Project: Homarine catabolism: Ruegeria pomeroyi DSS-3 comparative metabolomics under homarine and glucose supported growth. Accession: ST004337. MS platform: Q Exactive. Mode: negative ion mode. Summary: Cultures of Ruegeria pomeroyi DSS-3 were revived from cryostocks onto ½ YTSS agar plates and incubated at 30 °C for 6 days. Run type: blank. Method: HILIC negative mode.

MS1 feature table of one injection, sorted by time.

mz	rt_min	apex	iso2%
179.0564	9.93	6.1e4	-
102.0185	9.93	6.0e4	-
140.0455	9.93	5.8e4	-
94.0034	9.93	5.3e4	-
138.0297	9.93	5.2e4	-
128.8995	9.93	4.9e4	-
148.8628	9.93	4.6e4	-
87.0188	9.93	4.4e4	-
268.9015	9.93	4.2e4	-
139.0503	9.93	3.7e4	-
120.0192	9.93	3.4e4	-
110.0236	9.93	3.4e4	-
191.0564	9.93	3.1e4	-
210.0781	9.95	3.4e4	-
186.0433	9.95	3.2e4	-
331.9188	9.97	1.8e5	-
207.0294	9.97	7.4e4	-
332.9158	9.98	3.2e5	-
81.0446	9.98	2.8e5	-
259.9208	9.98	4.7e4	-
130.9952	10.01	1.4e5	-
276.9317	10.01	9.2e4	-
98.9728	10.01	5.3e4	-
88.0028	10.03	3.4e5	-
314.9054	10.03	2.2e5	-
245.0431	10.03	1.7e5	-
313.9085	10.03	1.2e5	-
103.0389	10.03	3.1e4	-
96.9209	10.04	1.6e5	-
225.0256	10.04	1.6e5	-
184.0067	10.04	1.4e5	-
390.8862	10.04	6.3e4	-
128.9981	10.06	2.2e5	-
211.9308	10.06	1.6e5	-
118.0399	10.06	1.6e5	-
147.0667	10.06	1.4e5	-
175.0613	10.06	1.2e5	-
93.0082	10.06	8.6e4	-
173.0819	10.06	7.9e4	-
150.8857	10.06	6.9e4	-
161.0824	10.06	6.0e4	-
190.0729	10.06	5.4e4	-
202.0727	10.06	5.2e4	-
89.0133	10.06	4.7e4	-
225.0890	10.06	4.0e4	-
161.0579	10.06	3.6e4	-
319.0556	10.06	3.4e4	-
145.0511	10.07	3.4e5	-
92.0242	10.07	3.1e5	-
65.0133	10.07	2.6e5	-
121.0508	10.07	2.3e5	-
163.0616	10.07	2.3e5	-
136.0506	10.07	2.0e5	-
122.0348	10.07	1.9e5	-
120.0556	10.07	1.8e5	-
134.0349	10.07	1.7e5	-
130.0400	10.07	1.7e5	-
133.0509	10.07	1.6e5	-
157.0510	10.07	1.6e5	-
110.0348	10.07	1.5e5	-
223.0286	10.07	1.5e5	-
107.0432	10.07	1.5e5	-
171.0668	10.07	1.4e5	-
159.0668	10.07	1.4e5	-
124.0505	10.07	1.4e5	-
95.0238	10.07	1.4e5	-
107.0239	10.07	1.3e5	-
65.9973	10.07	1.2e5	-
66.0085	10.07	1.2e5	-
336.8985	10.07	1.1e5	-
108.0191	10.07	9.3e4	-
189.0771	10.07	8.8e4	-
198.0779	10.07	8.5e4	-
177.0774	10.07	8.3e4	-
84.0191	10.07	8.2e4	-
172.0276	10.07	7.8e4	-
172.0621	10.07	7.3e4	-
90.0085	10.07	6.6e4	-
227.0227	10.07	6.3e4	-
69.0081	10.07	6.2e4	-
173.0457	10.07	6.2e4	-
216.0883	10.07	5.5e4	-
96.0555	10.07	5.3e4	-
203.0928	10.07	5.2e4	-
162.0777	10.07	4.6e4	-
200.0937	10.07	4.0e4	-
185.0823	10.07	3.8e4	-
317.0590	10.07	3.7e4	-
115.0056	10.07	3.4e4	-
277.0928	10.09	2.6e5	-
201.0000	10.09	2.6e5	-
132.9533	10.09	2.0e5	-
212.9281	10.09	1.1e5	-
328.1685	10.09	1.1e5	-
293.1760	10.09	9.8e4	-
218.0197	10.09	9.2e4	-
220.0169	10.09	6.4e4	-
93.0134	10.09	6.3e4	-
201.0769	10.09	6.1e4	-
155.9102	10.09	6.0e4	-
305.0878	10.09	5.6e4	-
157.9074	10.09	5.4e4	-
187.0972	10.09	5.3e4	-
150.0299	10.09	4.6e4	-
108.0555	10.09	4.5e4	-
218.0071	10.09	4.4e4	-
179.0560	10.09	3.9e4	-
169.8331	10.10	3.5e5	-
170.8325	10.10	1.5e5	-
168.8355	10.10	8.9e4	-
242.1033	10.10	8.2e4	-
152.8828	10.10	6.3e4	-
329.1526	10.10	5.7e4	-
226.8437	10.10	4.3e4	-
240.0018	10.10	4.0e4	-
174.8279	10.10	3.2e4	-
167.8359	10.12	3.0e5	-
61.1154	10.12	1.1e5	-
199.0043	10.12	5.9e4	-
171.8307	10.14	1.8e5	-
187.0611	10.14	7.9e4	-
172.8296	10.14	7.8e4	-
173.8281	10.14	6.5e4	-
133.0397	10.14	4.4e4	-
164.0820	10.14	4.2e4	-
158.0462	10.14	3.4e4	-
364.8892	10.15	1.6e5	-
287.9115	10.15	1.4e5	-
289.9086	10.15	5.4e4	-
184.0620	10.15	3.3e4	-
108.9951	10.15	3.2e4	-
268.9015	10.17	7.2e4	-
230.9163	10.17	7.0e4	-
72.9919	10.20	3.4e5	-
68.0130	10.20	2.6e5	-
96.0079	10.20	1.7e5	-
114.0185	10.20	1.6e5	-
125.0345	10.20	1.2e5	-
111.0188	10.20	1.2e5	-
121.0396	10.20	1.1e5	-
137.0346	10.20	9.7e4	-
152.0457	10.20	8.7e4	-
149.0459	10.20	8.5e4	-
123.9006	10.20	6.6e4	-
133.0590	10.20	6.0e4	-
139.0503	10.20	5.5e4	-
123.0189	10.20	4.6e4	-
210.0781	10.20	4.3e4	-
146.0543	10.20	3.5e4	-
110.0236	10.20	3.5e4	-
82.0479	10.20	3.3e4	-
131.0353	10.21	2.2e5	-
61.0164	10.21	1.3e5	-
146.0350	10.21	5.3e4	-
167.0568	10.21	5.1e4	-
168.0493	10.21	3.9e4	-
129.0182	10.23	2.5e5	-
156.9804	10.23	3.8e4	-
85.0283	10.25	1.0e5	-
148.1122	10.25	3.5e4	-
138.9696	10.26	4.6e4	-
227.2014	10.28	4.4e4	-
346.8788	10.28	3.7e4	-
108.0555	10.29	3.7e4	-
157.0510	10.31	1.7e5	-
61.0169	10.31	1.5e5	-
146.0715	10.31	1.1e5	-
170.9961	10.31	4.4e4	-
322.8860	10.33	4.8e4	-
136.9356	10.33	3.8e4	-
156.9507	10.33	3.1e4	-
82.0479	10.34	3.6e4	-
116.9274	10.36	1.6e5	-
147.0291	10.36	4.6e4	-
95.9749	10.38	1.6e5	-
108.9951	10.38	3.9e4	-
221.1543	10.41	3.2e4	-
61.0144	10.42	6.4e4	-
123.0188	10.42	4.4e4	-
331.0718	10.44	6.8e4	-
301.9978	10.44	6.7e4	-
127.0251	10.46	5.3e4	-
130.0272	10.47	6.3e4	-
294.8882	10.47	5.3e4	-
379.9750	10.47	5.0e4	-
61.0258	10.47	4.6e4	-
226.8454	10.47	4.0e4	-
146.0448	10.47	3.4e4	-
115.0056	10.49	6.0e4	-
79.9561	10.49	4.4e4	-
143.0704	10.49	4.1e4	-
61.0167	10.51	1.6e5	-
71.0126	10.51	1.4e5	-
123.0552	10.52	1.6e5	-
66.0085	10.52	1.1e5	-
149.0459	10.52	8.0e4	-
134.0714	10.52	6.4e4	-
69.0081	10.52	5.2e4	-
107.0370	10.52	5.1e4	-
152.0457	10.52	5.0e4	-
67.0289	10.52	4.7e4	-
173.0454	10.52	4.6e4	-
198.0780	10.52	3.9e4	-
214.0814	10.54	1.5e5	-
61.0259	10.54	5.1e4	-
221.1542	10.54	4.6e4	-
156.9956	10.54	4.1e4	-
140.9850	10.54	4.0e4	-
336.8987	10.54	3.5e4	-
123.9010	10.56	9.0e4	-
128.0091	10.56	5.7e4	-
85.0395	10.56	3.4e4	-
188.9387	10.57	8.6e4	-
61.0036	10.57	7.2e4	-
226.8423	10.57	3.7e4	-
165.0399	10.57	3.5e4	-
214.0799	10.59	1.4e5	-
210.0589	10.59	8.5e4	-
61.0163	10.61	1.5e5	-
100.9449	10.61	1.0e5	-
117.9275	10.61	4.5e4	-
164.0344	10.61	3.4e4	-
122.9664	10.62	7.8e4	-
204.9127	10.62	5.4e4	-
170.9960	10.62	4.6e4	-
166.9565	10.64	5.9e4	-
228.9315	10.65	6.8e4	-
354.8659	10.65	5.8e4	-
283.6374	10.65	4.5e4	-
227.2014	10.65	3.7e4	-
226.8460	10.67	4.2e4	-
123.9452	10.67	4.2e4	-
228.0695	10.67	3.2e4	-
116.9274	10.69	3.1e5	-
96.0554	10.69	6.7e4	-
187.0614	10.69	5.4e4	-
149.0235	10.69	4.6e4	-
135.0553	10.69	3.4e4	-
193.0137	10.70	9.0e4	-
235.1212	10.70	6.3e4	-
129.0546	10.70	6.2e4	-
118.0399	10.72	2.0e5	-
159.0664	10.72	1.7e5	-
93.0333	10.72	1.5e5	-
198.0779	10.72	8.9e4	-
172.0621	10.72	7.1e4	-
61.0265	10.72	4.9e4	-
100.9844	10.74	1.7e5	-
61.0359	10.75	1.0e5	-
61.0167	10.77	1.2e5	-
108.0555	10.77	5.5e4	-
136.9356	10.77	5.1e4	-
127.0502	10.77	3.7e4	-
117.0909	10.79	6.5e4	-
239.1399	10.79	5.8e4	-
111.0188	10.79	5.8e4	-
195.9387	10.79	4.6e4	-
210.9133	10.79	4.1e4	-
96.9836	10.80	1.4e5	-
61.0081	10.80	4.9e4	-
157.0113	10.80	4.2e4	-
118.0399	10.82	1.7e5	-
125.8990	10.82	3.1e4	-
364.8890	10.83	4.9e4	-
216.9214	10.85	6.3e4	-
156.9541	10.87	6.3e4	-
113.0345	10.87	3.7e4	-
300.9041	10.88	6.7e4	-
288.1202	10.88	4.5e4	-
139.9746	10.88	3.2e4	-
61.0167	10.90	1.2e5	-
133.0590	10.90	3.4e4	-
234.9322	10.91	1.1e5	-
122.0348	10.91	1.1e5	-
137.0346	10.91	8.1e4	-
195.9053	10.91	4.9e4	-
214.0804	10.95	1.3e5	-
272.8832	10.95	4.8e4	-
194.9053	10.96	2.5e5	-
162.9592	10.96	8.5e4	-
226.8474	10.96	3.7e4	-
72.9919	10.96	3.5e4	-
142.0499	10.98	3.0e5	-
61.1154	10.98	1.4e5	-
173.0449	11.00	1.5e5	-
98.0599	11.00	6.9e4	-
226.8436	11.01	5.1e4	-
195.9388	11.01	4.9e4	-
90.0085	11.03	7.9e4	-
133.0397	11.03	5.1e4	-
145.0511	11.05	3.2e5	-
65.0132	11.05	3.0e5	-
92.0242	11.05	2.7e5	-
82.0286	11.05	2.5e5	-
68.0130	11.05	2.3e5	-
105.0446	11.05	2.1e5	-
120.0555	11.05	2.1e5	-
136.0506	11.05	2.0e5	-
121.0508	11.05	2.0e5	-
171.0668	11.05	1.5e5	-
110.0348	11.05	1.5e5	-
133.0508	11.05	1.5e5	-
107.0239	11.05	1.3e5	-
122.0348	11.05	1.3e5	-
147.0667	11.05	1.1e5	-
97.0395	11.05	1.0e5	-
108.0191	11.05	1.0e5	-
198.0779	11.05	7.7e4	-
173.0823	11.05	6.5e4	-
111.0188	11.05	6.4e4	-
187.0615	11.05	5.6e4	-
190.0727	11.05	5.1e4	-
108.0555	11.05	4.6e4	-
146.0350	11.05	4.2e4	-
164.0820	11.05	3.4e4	-
148.0506	11.06	2.1e5	-
131.0353	11.06	1.8e5	-
138.0663	11.06	1.0e5	-
98.9478	11.08	2.8e5	-
144.0556	11.08	1.1e5	-
161.0450	11.08	9.1e4	-
93.0082	11.08	6.3e4	-
164.0456	11.08	5.7e4	-
71.0126	11.08	4.3e4	-
173.9609	11.08	4.3e4	-
98.9656	11.09	1.6e5	-
82.9597	11.09	4.1e4	-
207.0358	11.11	7.8e4	-
171.1381	11.11	6.2e4	-
362.9907	11.11	4.7e4	-
116.9584	11.11	3.8e4	-
126.0298	11.11	3.8e4	-
128.0342	11.14	2.0e5	-
61.0049	11.14	5.0e4	-
229.0439	11.14	4.6e4	-
127.0502	11.15	2.3e5	-
82.0398	11.15	1.9e5	-
66.0085	11.15	1.1e5	-
341.0089	11.15	7.1e4	-
149.0458	11.15	6.9e4	-
96.0555	11.15	5.4e4	-
84.0191	11.15	5.0e4	-
143.0705	11.15	3.3e4	-
167.0429	11.17	2.7e5	-
117.9276	11.17	3.4e4	-
313.1130	11.19	1.4e5	-
397.0041	11.19	1.0e5	-
156.9956	11.19	4.0e4	-
146.0350	11.19	3.3e4	-
352.0443	11.20	1.8e5	-
177.0773	11.20	7.3e4	-
273.0082	11.20	6.6e4	-
117.0909	11.20	5.7e4	-
108.0555	11.20	4.1e4	-
429.0180	11.23	4.5e4	-
61.0165	11.25	1.9e5	-
373.0228	11.25	1.1e5	-
350.0439	11.27	5.0e4	-
525.0061	11.27	3.3e4	-
61.0359	11.28	9.4e4	-
195.9053	11.28	4.0e4	-
417.1920	11.30	4.0e4	-
353.0461	11.30	3.2e4	-
61.0269	11.33	6.1e4	-
336.8986	11.33	4.3e4	-
144.9745	11.34	6.3e4	-
87.0188	11.34	6.1e4	-
215.0674	11.34	5.4e4	-
78.9578	11.34	4.7e4	-
176.9284	11.34	4.6e4	-
170.9959	11.34	3.4e4	-
156.9955	11.36	4.1e4	-
103.0388	11.36	3.1e4	-
61.0170	11.39	1.5e5	-
138.0187	11.39	8.6e4	-
111.0188	11.39	7.4e4	-
300.9042	11.39	5.5e4	-
123.9534	11.39	4.7e4	-
142.0500	11.39	3.4e4	-
155.9460	11.41	3.1e5	-
370.8686	11.41	1.8e5	-
313.9311	11.41	1.1e5	-
156.9541	11.41	5.6e4	-
146.0714	11.41	5.0e4	-
195.9053	11.41	4.7e4	-
233.9239	11.42	2.6e5	-
65.0132	11.42	2.1e5	-
311.9015	11.42	1.8e5	-
312.8991	11.42	1.4e5	-
235.9533	11.42	1.3e5	-
214.0800	11.42	1.3e5	-
144.0558	11.42	7.6e4	-
136.9356	11.42	7.2e4	-
140.9850	11.42	6.6e4	-
134.0713	11.42	6.5e4	-
61.0265	11.42	6.0e4	-
140.0454	11.42	6.0e4	-
108.0555	11.42	5.8e4	-
198.0780	11.42	5.7e4	-
110.9841	11.42	5.1e4	-
